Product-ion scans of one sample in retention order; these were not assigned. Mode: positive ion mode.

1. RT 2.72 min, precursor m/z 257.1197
Main peaks: 89.0606 / 92.9594 / 111.0783 / 117.0409 / 131.1123 / 166.9871 / 174.9904 / 181.0061 / 186.0280 / 187.1778 / 197.0874 / 199.1067 / 209.1943 / 215.1032 / 222.9305 / 224.2069 / 237.2237 / 255.1167

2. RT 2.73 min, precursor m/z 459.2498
Main peaks: 178.9452 / 185.1307 / 192.9524 / 221.1336 / 255.1359 / 303.1287 / 338.1421 / 340.9362 / 355.1502 / 357.2044 / 371.2286 / 384.2033 / 385.2142 / 397.0954 / 399.1323 / 443.1558 / 457.1088 / 457.2332

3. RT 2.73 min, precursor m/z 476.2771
Main peaks: 135.0444 / 182.0463 / 193.9959 / 211.0396 / 211.0743 / 214.0480 / 219.1525 / 258.1420 / 265.1638 / 285.0412 / 340.9692 / 363.0804 / 388.9923 / 399.6532 / 410.0915 / 410.5027 / 459.2001 / 459.2777

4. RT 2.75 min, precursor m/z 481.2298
Main peaks: 110.9064 / 127.9014 / 141.0953 / 145.0511 / 167.0720 / 187.0745 / 211.0975 / 235.0771 / 249.1326 / 264.9970 / 267.1490 / 303.1323 / 320.1008 / 339.1419 / 394.1311 / 398.1352 / 423.2971 / 466.2890

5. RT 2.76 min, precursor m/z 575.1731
Main peaks: 148.1131 / 151.0407 / 174.0179 / 199.1489 / 252.0654 / 280.0641 / 308.1558 / 335.2103 / 400.0274 / 403.0580 / 417.1522 / 426.1062 / 482.2361 / 527.0079 / 547.0335 / 572.1931 / 572.9883 / 573.2408

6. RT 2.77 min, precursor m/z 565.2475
Main peaks: 563.1343
Other peaks: 168.9109 / 173.0610 / 174.0284 / 181.0543 / 219.1121 / 267.1197 / 270.8664 / 281.2142 / 286.1443 / 290.0555 / 306.0739 / 326.7751 / 379.0487 / 406.9946 / 452.0474 / 458.1433 / 545.3082

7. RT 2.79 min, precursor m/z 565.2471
Main peaks: 101.0517 / 222.1379 / 232.9492 / 365.0738 / 368.1409 / 421.0930 / 433.0182 / 480.5113 / 483.2371 / 483.2677 / 490.0236 / 498.1445 / 506.5875 / 520.1903 / 525.5094 / 547.3079 / 562.3253 / 563.1372

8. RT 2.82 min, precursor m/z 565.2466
Main peaks: 119.0907 / 131.1488 / 179.8701 / 212.9171 / 218.9553 / 306.0878 / 317.9221 / 338.1093 / 350.1764 / 434.9668 / 464.8635 / 481.1442 / 503.3502 / 523.1539 / 545.3081 / 551.4779 / 562.3491 / 563.1202

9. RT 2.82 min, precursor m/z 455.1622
Main peaks: 114.0890 / 140.0454 / 155.0830 / 170.0222 / 181.0516 / 192.0828 / 239.0892 / 240.0395 / 245.1067 / 297.1270 / 300.0566 / 328.0677 / 356.0847 / 364.9941 / 380.0490 / 393.1164 / 450.2130 / 453.2582

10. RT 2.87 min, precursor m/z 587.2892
Main peaks: 158.8903 / 159.8926 / 181.0438 / 182.0627 / 183.1059 / 207.1039 / 209.0817 / 243.1234 / 305.1489 / 349.1825 / 405.4149 / 412.2267 / 449.0195 / 467.3128 / 479.0824 / 499.2740 / 545.9734 / 558.9997

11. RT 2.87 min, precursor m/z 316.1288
Main peaks: 119.0886 / 124.9927 / 136.0571 / 154.9890 / 189.0093 / 194.0905 / 212.0500 / 221.1517 / 224.1000 / 228.9518 / 260.0835 / 265.1431 / 277.0985 / 279.1427 / 289.1043 / 293.0221 / 305.1593 / 314.1541

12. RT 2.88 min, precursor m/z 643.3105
Main peaks: 162.0867 / 205.0529 / 270.9781 / 303.0876 / 315.1680 / 324.0903 / 333.1263 / 337.0281 / 371.4247 / 389.1342 / 392.0326 / 429.1476 / 429.9849 / 463.9720 / 531.9574 / 552.0629 / 588.3234 / 639.6871

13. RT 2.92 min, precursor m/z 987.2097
Main peaks: 505.1280 / 506.1347
Other peaks: 163.0380 / 181.0504 / 220.0492 / 343.0930 / 362.3455 / 472.9734 / 475.1149 / 487.6570 / 489.1366 / 498.7715 / 504.0963 / 507.1335 / 507.1749 / 539.3582 / 684.9361 / 983.3219

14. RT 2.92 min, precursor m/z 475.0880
Main peaks: 103.0620 / 139.0395 / 162.9999 / 174.0521 / 181.0543 / 221.0332 / 255.0186 / 271.0860 / 279.0594 / 282.1428 / 297.1546 / 313.2067 / 320.1330 / 329.0635 / 397.7543 / 427.8539 / 441.9297 / 473.1966

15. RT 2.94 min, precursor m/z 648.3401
Main peaks: 128.9003 / 181.0518 / 261.1500 / 283.1030 / 291.0394 / 345.1048 / 354.2174 / 374.8225 / 377.0487 / 431.1822 / 500.3282 / 544.1846 / 549.3495 / 551.8336 / 589.0909 / 607.9992 / 609.6097 / 631.3599

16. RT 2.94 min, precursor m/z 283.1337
Main peaks: 111.0826 / 122.1085 / 123.0470 / 133.0885 / 148.0623 / 173.1476 / 178.9880 / 181.0545 / 196.9759 / 199.0423 / 219.1056 / 224.0165 / 225.1079 / 235.0010 / 238.0768 / 266.1549 / 272.1257 / 281.1377

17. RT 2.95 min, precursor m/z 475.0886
Main peaks: 126.9580 / 229.2921 / 253.1092 / 255.0695 / 277.1216 / 281.0376 / 288.0090 / 290.1473 / 295.1958 / 297.1067 / 297.1410 / 300.0327 / 335.1486 / 354.1313 / 374.7069 / 414.3868 / 415.2785 / 472.1732

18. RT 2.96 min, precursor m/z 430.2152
Main peaks: 115.0457 / 165.1308 / 166.0577 / 173.0770 / 176.9996 / 188.9902 / 208.0901 / 211.0457 / 216.1248 / 223.0526 / 247.1643 / 310.0734 / 310.2942 / 342.9310 / 352.1718 / 378.2399 / 402.7029 / 417.7722

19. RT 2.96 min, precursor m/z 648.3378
Main peaks: 133.0829 / 136.0779 / 177.1280 / 184.0712 / 219.1263 / 267.1168 / 331.1751 / 349.1744 / 401.1151 / 415.1326 / 481.2607 / 490.7382 / 587.3215 / 602.0425 / 631.3524 / 632.3522 / 632.4210 / 633.3549

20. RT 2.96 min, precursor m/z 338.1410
Main peaks: 125.1017 / 131.0009 / 196.1000 / 212.9144 / 225.1080 / 227.1038 / 247.0955 / 252.1320 / 263.0056 / 264.1525 / 274.1483 / 280.9609 / 295.0557 / 296.0992 / 327.1718 / 327.6695 / 335.2179 / 335.6566

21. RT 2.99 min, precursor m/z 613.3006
Main peaks: 182.0572 / 205.0414 / 206.0684 / 267.1557 / 339.1751 / 340.1580 / 365.1616 / 369.2204 / 424.7232 / 431.0375 / 435.9513 / 453.0510 / 498.9848 / 520.9309 / 553.0729 / 569.0609 / 576.1177 / 611.3698

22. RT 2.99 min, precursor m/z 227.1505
Main peaks: 121.1035 / 127.1176 / 133.9714 / 135.0839 / 151.1118 / 152.0697 / 153.0898 / 167.1467 / 168.1464 / 184.9901 / 185.0524 / 185.1174 / 186.9657 / 191.1416 / 194.0682 / 203.0601 / 209.1567 / 210.1648

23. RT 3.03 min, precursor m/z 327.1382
Main peaks: 118.0895 / 133.0703 / 134.0681 / 137.0620 / 151.0759 / 163.0807 / 181.0489 / 187.0572 / 219.0200 / 267.1547 / 269.1497 / 270.2575 / 282.0919 / 283.1093 / 285.2793 / 286.2806 / 289.0565 / 291.0932

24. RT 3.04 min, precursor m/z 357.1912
Main peaks: 113.0520 / 123.1230 / 169.0816 / 198.1279 / 221.1099 / 230.1059 / 250.1559 / 252.1247 / 274.1381 / 291.1919 / 296.1490 / 316.9364 / 338.1943 / 339.1894 / 349.1848 / 349.6827 / 350.1891 / 355.2582

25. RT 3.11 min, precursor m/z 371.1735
Main peaks: 101.0597 / 133.0981 / 161.1352 / 194.0734 / 230.1191 / 241.1412 / 252.1337 / 274.1407 / 310.0798 / 318.6674 / 326.0702 / 335.1262 / 353.2250 / 357.4375 / 360.7079 / 367.3546 / 369.1971 / 369.2285

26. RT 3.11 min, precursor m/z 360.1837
Main peaks: 99.0455 / 157.0642 / 162.9285 / 197.1068 / 203.1109 / 228.7707 / 233.0828 / 247.0919 / 254.1387 / 263.1546 / 276.8926 / 310.0887 / 315.1179 / 316.1891 / 338.2041 / 351.2050 / 357.7234 / 358.1564

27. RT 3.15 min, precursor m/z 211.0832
Main peaks: 104.9225 / 106.9501 / 115.9583 / 125.9887 / 132.0548 / 133.0376 / 135.0789 / 165.0971 / 169.2081 / 177.0572 / 191.0606 / 191.0826 / 191.1019 / 193.0766 / 194.0566 / 195.1225 / 209.0870

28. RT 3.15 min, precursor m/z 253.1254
Main peaks: 93.0802 / 112.0302 / 116.0354 / 128.9927 / 151.0747 / 155.0654 / 181.9950 / 189.0936 / 193.0738 / 195.1003 / 202.1250 / 207.1577 / 208.0982 / 211.0856 / 215.0941 / 227.0581 / 251.0518 / 251.0856

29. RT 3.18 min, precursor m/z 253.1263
Main peaks: 91.0564 / 96.0932 / 147.0033 / 157.0864 / 169.1253 / 169.9570 / 182.7824 / 193.9984 / 195.1064 / 208.1039 / 212.0088 / 214.0419 / 233.0886 / 235.1316 / 237.2233 / 251.0770 / 251.1211 / 251.1655

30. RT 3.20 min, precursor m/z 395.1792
Main peaks: 124.8433 / 193.9984 / 209.0494 / 218.1694 / 230.1117 / 243.1785 / 263.1371 / 329.0987 / 343.2211 / 349.1822 / 350.0007 / 359.2301 / 359.3282 / 368.1021 / 376.2483 / 377.1906 / 380.7196 / 393.1811

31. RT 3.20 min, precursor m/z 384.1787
Main peaks: 140.0475 / 151.0453 / 174.0149 / 184.9870 / 254.0623 / 305.1862 / 325.3300 / 329.1890 / 351.2117 / 359.1396 / 360.2378 / 368.1556 / 369.1222 / 371.2433 / 373.2101 / 373.7156 / 381.1911 / 382.2152

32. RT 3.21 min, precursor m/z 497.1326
Main peaks: 199.0811 / 210.0979 / 237.2570 / 250.1430 / 258.1224 / 268.0925 / 281.1302 / 281.1580 / 303.0911 / 323.2337 / 342.0829 / 369.0649 / 392.2008 / 419.2242 / 454.9705 / 490.2830 / 495.2787 / 495.3452

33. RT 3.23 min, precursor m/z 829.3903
Main peaks: 167.0716 / 228.0004 / 245.8918 / 321.0869 / 330.9386 / 367.2053 / 389.1131 / 416.1372 / 425.0418 / 437.9215 / 457.0610 / 481.1823 / 515.9000 / 522.0926 / 661.2638 / 815.4556 / 826.4768 / 827.0146

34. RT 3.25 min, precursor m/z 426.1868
Main peaks: 117.0901 / 183.0728 / 186.0845 / 219.0282 / 225.0563 / 235.9070 / 241.1376 / 243.1317 / 243.1565 / 265.1646 / 278.8956 / 361.4395 / 380.1564 / 389.2307 / 415.2525 / 416.2373 / 423.2223 / 423.7320

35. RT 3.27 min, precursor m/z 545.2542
Main peaks: 131.0048 / 181.0456 / 287.1338 / 307.0727 / 389.1872 / 393.2043 / 404.7401 / 460.2247 / 480.5053 / 496.1285 / 510.0045 / 526.4974 / 534.7958 / 535.2828 / 542.2880 / 542.8052 / 543.2588 / 543.3059

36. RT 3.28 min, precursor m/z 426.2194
Main peaks: 156.0815 / 177.1146 / 185.0814 / 188.1012 / 219.1164 / 227.0937 / 244.0726 / 258.0772 / 263.1528 / 313.2054 / 333.9460 / 337.1902 / 363.1323 / 379.1442 / 409.2645 / 417.7458 / 422.8411 / 424.2048

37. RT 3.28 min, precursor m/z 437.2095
Main peaks: 233.0335 / 256.0863 / 263.0915 / 265.9297 / 269.1227 / 274.1421 / 292.9934 / 305.1579 / 331.1083 / 349.1816 / 352.7006 / 372.1173 / 377.1166 / 378.0214 / 388.1123 / 415.2239 / 434.9860 / 435.2330

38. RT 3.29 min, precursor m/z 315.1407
Main peaks: 103.0555 / 107.0496 / 108.0578 / 111.8762 / 112.0110 / 132.9846 / 133.0671 / 167.1511 / 176.0654 / 181.1286 / 190.0768 / 209.0576 / 237.0928 / 241.0755 / 243.0043 / 295.0474 / 295.1260 / 295.2012

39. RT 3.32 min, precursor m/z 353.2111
Main peaks: 182.0349 / 271.0161 / 274.1766 / 277.1435 / 286.0658 / 291.0652 / 291.1501 / 293.1432 / 295.1945 / 319.0644 / 323.0900 / 335.2126 / 335.2709 / 337.1537 / 351.1328 / 351.1741 / 351.2152 / 351.2782

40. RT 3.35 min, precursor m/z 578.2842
Main peaks: 131.0754 / 162.1011 / 224.1316 / 235.0609 / 236.1575 / 264.1318 / 394.2125 / 437.2346 / 481.2733 / 501.7335 / 519.1557 / 542.1368 / 543.5020 / 567.3173 / 567.8217 / 574.7928 / 575.8763 / 576.3384

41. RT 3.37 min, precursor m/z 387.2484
Main peaks: 121.0658 / 178.1188 / 197.2237 / 205.1337 / 206.1332 / 240.9830 / 247.1694 / 267.0603 / 274.1965 / 286.9113 / 311.0679 / 313.3040 / 342.1376 / 348.0993 / 349.2412 / 367.2202 / 369.2371 / 385.2362

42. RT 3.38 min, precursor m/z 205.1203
Main peaks: 113.0221 / 113.1258 / 116.9760 / 139.0014 / 141.9779 / 147.0031 / 158.0379 / 163.0781 / 172.0620 / 178.1192 / 178.1443 / 181.9465 / 185.1465 / 192.9381
Other peaks: 87.9185 / 101.8732 / 108.0020 / 143.1302

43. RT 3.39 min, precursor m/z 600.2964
Main peaks: 95.0524 / 122.0640 / 133.0880 / 184.0758 / 251.0073 / 287.1575 / 295.1981 / 329.2139 / 340.1787 / 377.2057 / 442.1121 / 503.2861 / 526.5064 / 540.5214 / 597.3006 / 597.3424 / 598.1889 / 598.3517

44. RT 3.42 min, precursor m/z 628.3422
Main peaks: 173.0788 / 191.0768 / 261.1360 / 293.1230 / 297.0609 / 309.1290 / 313.0998 / 329.2030 / 337.0917 / 349.1817 / 350.8384 / 456.1252 / 459.1433 / 561.1965 / 585.1972 / 619.8843 / 622.3412 / 623.8542

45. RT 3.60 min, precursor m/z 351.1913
Main peaks: 156.0828 / 192.0794 / 198.0714 / 209.0894 / 235.0947 / 248.1873 / 271.0621 / 274.2329 / 277.0476 / 284.9766 / 287.0968 / 288.9847 / 292.1495 / 296.1870 / 297.9464 / 335.1837 / 341.0381 / 349.1948

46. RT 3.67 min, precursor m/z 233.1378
Main peaks: 110.9772 / 128.9856 / 155.0576 / 173.9279 / 177.1576 / 201.1440 / 211.0736 / 212.1533 / 213.1341 / 216.1573 / 225.1068 / 231.0813

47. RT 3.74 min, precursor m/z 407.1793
Main peaks: 93.0702 / 140.0776 / 161.1420 / 246.8061 / 251.1170 / 251.1643 / 257.0483 / 258.0639 / 280.2224 / 289.0719 / 293.1393 / 321.1714 / 346.1236 / 349.1957 / 388.0880 / 391.2029 / 405.1414 / 405.1988

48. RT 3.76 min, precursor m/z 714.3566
Main peaks: 150.0316 / 177.0937 / 181.0479 / 205.0458 / 234.0914 / 287.0455 / 339.1703 / 391.1990 / 429.0211 / 546.2115 / 601.2283 / 664.6024 / 681.8834 / 704.6905 / 711.3887 / 711.4418 / 711.9180 / 712.4234

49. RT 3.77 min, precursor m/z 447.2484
Main peaks: 107.0855 / 139.1137 / 155.9084 / 192.0679 / 209.0975 / 221.1413 / 264.9955 / 303.1583 / 364.9160 / 369.2165 / 375.1785 / 408.0247 / 408.4308 / 420.2419 / 426.1161 / 426.2393 / 433.2543 / 445.1917

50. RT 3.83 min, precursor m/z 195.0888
Main peaks: 95.0872 / 100.9953 / 113.9440 / 116.9780 / 132.9684 / 133.0858 / 136.0748 / 154.9707 / 166.0234 / 175.0343 / 175.1212 / 176.0335 / 177.0223 / 192.9805 / 193.0006 / 193.0842 / 193.1312 / 193.1561

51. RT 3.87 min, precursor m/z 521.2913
Main peaks: 133.0907 / 155.0985 / 177.1110 / 183.2070 / 221.1338 / 238.9603 / 240.1183 / 265.1089 / 265.1316 / 279.8095 / 335.2193 / 375.2325 / 433.1941 / 434.1472 / 518.9675 / 519.1262 / 519.2009 / 521.2977

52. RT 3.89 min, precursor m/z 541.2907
Main peaks: 124.0837 / 168.1092 / 232.1257 / 243.1497 / 254.1598 / 350.2230 / 359.1534 / 400.1288 / 404.8916 / 429.8748 / 444.0757 / 467.1979 / 510.0063 / 519.0084 / 520.6144 / 535.2985 / 538.3597 / 539.2349

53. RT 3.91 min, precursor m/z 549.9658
Main peaks: 115.9664 / 183.0643 / 193.0897 / 199.1281 / 211.0964 / 243.1544 / 263.1265 / 265.1638 / 287.1771 / 288.1829 / 339.1437 / 339.8734 / 342.7224 / 369.1248 / 493.2641 / 523.4423 / 526.9858 / 548.3391

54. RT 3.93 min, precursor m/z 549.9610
Main peaks: 109.0299 / 119.9058 / 251.2339 / 276.1701 / 297.0741 / 309.1751 / 343.1070 / 381.0874 / 397.9783 / 435.2344 / 488.9294 / 497.0946 / 513.0101 / 518.0796 / 526.5110 / 533.5754 / 547.3333 / 548.2927

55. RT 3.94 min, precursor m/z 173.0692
Main peaks: 115.0127 / 130.0067 / 134.9975 / 139.9788 / 140.1672 / 155.0302 / 171.0634

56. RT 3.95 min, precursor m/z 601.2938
Main peaks: 101.0773 / 216.0810 / 276.0081 / 298.1692 / 367.8759 / 521.9641 / 548.6796 / 553.1776 / 564.6232 / 579.3526 / 585.3582 / 593.3599 / 594.9995 / 597.9981 / 598.0370 / 598.7088 / 599.2689 / 599.6693

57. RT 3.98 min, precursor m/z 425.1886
Main peaks: 102.0618 / 151.0863 / 159.0999 / 197.0332 / 199.1702 / 242.1051 / 244.9589 / 258.9789 / 285.1808 / 313.2082 / 325.1565 / 333.2111 / 362.9381 / 365.1592 / 371.2610 / 373.2191 / 423.1979 / 423.2161

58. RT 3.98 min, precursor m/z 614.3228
Main peaks: 183.0723 / 251.1548 / 267.1312 / 283.1044 / 298.6777 / 331.1945 / 332.1223 / 348.1256 / 355.1089 / 359.2287 / 361.7412 / 504.2629 / 525.1873 / 527.1866 / 528.5262 / 551.0262 / 611.3274 / 611.4010

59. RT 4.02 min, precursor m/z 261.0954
Main peaks: 97.0040 / 112.1393 / 135.0044 / 137.1096 / 176.0651 / 185.0215 / 187.0680 / 191.0929 / 196.9914 / 200.8729 / 201.1409 / 205.0572 / 211.0964 / 239.1049 / 259.1665

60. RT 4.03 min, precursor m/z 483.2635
Main peaks: 125.1031 / 164.1136 / 177.0778 / 213.1105 / 220.9964 / 233.1272 / 249.8007 / 270.9926 / 337.1202 / 351.2179 / 394.1960 / 399.2415 / 427.2520 / 431.1257 / 456.4684 / 474.0877 / 481.2365 / 481.2987

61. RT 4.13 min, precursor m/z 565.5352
Main peaks: 155.1094 / 177.1132 / 233.7931 / 293.1802 / 296.1931 / 307.8433 / 353.9568 / 405.9171 / 466.1231 / 475.2105 / 529.3547 / 540.5015 / 541.6865 / 562.0723 / 562.3035 / 563.2358 / 563.3416 / 563.3502

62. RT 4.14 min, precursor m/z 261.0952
Main peaks: 162.0627 / 171.1127 / 184.8157 / 185.1621 / 188.1172 / 191.0185 / 210.7610 / 227.0721 / 231.1201 / 259.1134

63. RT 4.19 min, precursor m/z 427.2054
Main peaks: 167.0709 / 173.0782 / 215.7678 / 243.1215 / 249.0305 / 267.0984 / 275.8952 / 297.2760 / 323.1141 / 355.0429 / 357.7402 / 384.2047 / 393.3150 / 403.2231 / 406.7511 / 407.2489 / 425.2115 / 425.2863

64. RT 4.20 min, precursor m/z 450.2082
Main peaks: 151.0446 / 155.0696 / 177.0618 / 213.1161 / 233.0693 / 265.1086 / 297.0427 / 309.0766 / 321.2033 / 341.2427 / 376.1365 / 387.1043 / 393.2085 / 415.2835 / 433.2031 / 437.2287 / 447.2635 / 448.2826

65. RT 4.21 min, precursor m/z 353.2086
Main peaks: 125.0652 / 127.8803 / 168.1142 / 206.1241 / 207.0966 / 227.1830 / 234.0820 / 234.1246 / 242.1142 / 286.9913 / 293.2038 / 311.2003 / 317.1774 / 335.1862 / 335.2336 / 337.1637 / 351.1756 / 351.2139

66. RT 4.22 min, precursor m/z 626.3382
Main peaks: 168.1168 / 222.0387 / 265.1605 / 348.1551 / 355.9472 / 367.2115 / 417.9236 / 422.5045 / 481.2633 / 529.0658 / 530.8753 / 556.5797 / 580.1278 / 610.8735 / 611.8428 / 619.6545 / 622.1585 / 622.6351

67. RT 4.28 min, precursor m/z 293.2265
Main peaks: 160.1362 / 161.1372 / 208.0853 / 273.2138 / 277.2151
Other peaks: 129.0777 / 142.1242 / 142.9224 / 158.1147 / 162.1384 / 167.1221 / 217.1229 / 231.1347 / 233.1266 / 241.1580 / 249.2436 / 291.1283 / 291.1794

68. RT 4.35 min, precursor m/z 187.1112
Main peaks: 109.0691 / 116.0712 / 117.0745 / 117.9546 / 128.9535 / 139.1134 / 145.1026 / 149.1381 / 150.8220 / 153.0885 / 154.0576 / 163.0011 / 165.0705 / 165.1165 / 166.0768 / 168.1114 / 169.1165 / 185.1059

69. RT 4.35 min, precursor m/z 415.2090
Main peaks: 112.9666 / 125.0962 / 151.0347 / 201.0389 / 217.8625 / 243.2236 / 261.1086 / 295.1078 / 326.2979 / 354.0047 / 361.2108 / 387.1431 / 397.1519 / 398.2234 / 398.2591 / 400.1676 / 406.2130 / 413.1529

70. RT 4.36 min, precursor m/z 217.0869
Main peaks: 76.9787 / 123.0415 / 128.9851 / 130.9997 / 131.0863 / 135.0851 / 145.0020 / 171.1057 / 175.0075 / 180.8093 / 183.0208 / 189.0131 / 192.7714 / 193.0007 / 196.9881 / 199.0182 / 199.1353 / 200.0779

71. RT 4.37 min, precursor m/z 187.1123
Main peaks: 113.9670 / 115.0572 / 125.9879 / 140.9571 / 145.0478 / 145.1063 / 145.9331 / 146.9758 / 153.9834 / 163.0671 / 163.1153 / 165.0755 / 170.0184 / 175.0680 / 185.1065
Other peaks: 128.9873

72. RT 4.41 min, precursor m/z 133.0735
Main peaks: 91.0254 / 98.0984 / 101.0169 / 103.0268 / 104.0635 / 112.0357 / 113.9627 / 114.1072 / 118.0532 / 131.1272
Other peaks: 115.0935

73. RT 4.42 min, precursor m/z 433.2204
Main peaks: 171.1409 / 172.1002 / 227.1253 / 228.1302 / 242.3026 / 246.1405 / 247.1369 / 268.1918 / 273.1483 / 275.1284 / 348.1544 / 351.3400 / 377.2810 / 398.2241 / 415.2344 / 415.9927 / 418.4925 / 431.1947

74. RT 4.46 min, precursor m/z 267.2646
Main peaks: 95.0849 / 109.1044 / 162.0598 / 174.0426 / 174.9863 / 177.0905 / 191.8688 / 221.0341 / 227.2335 / 229.2146 / 247.0587 / 251.2077 / 265.1372

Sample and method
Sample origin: Homo sapiens
Mass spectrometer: maXis
Extract: ethanol-water (1:1)
Method: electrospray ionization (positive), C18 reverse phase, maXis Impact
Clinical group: healthy
Material: skin swab
Study: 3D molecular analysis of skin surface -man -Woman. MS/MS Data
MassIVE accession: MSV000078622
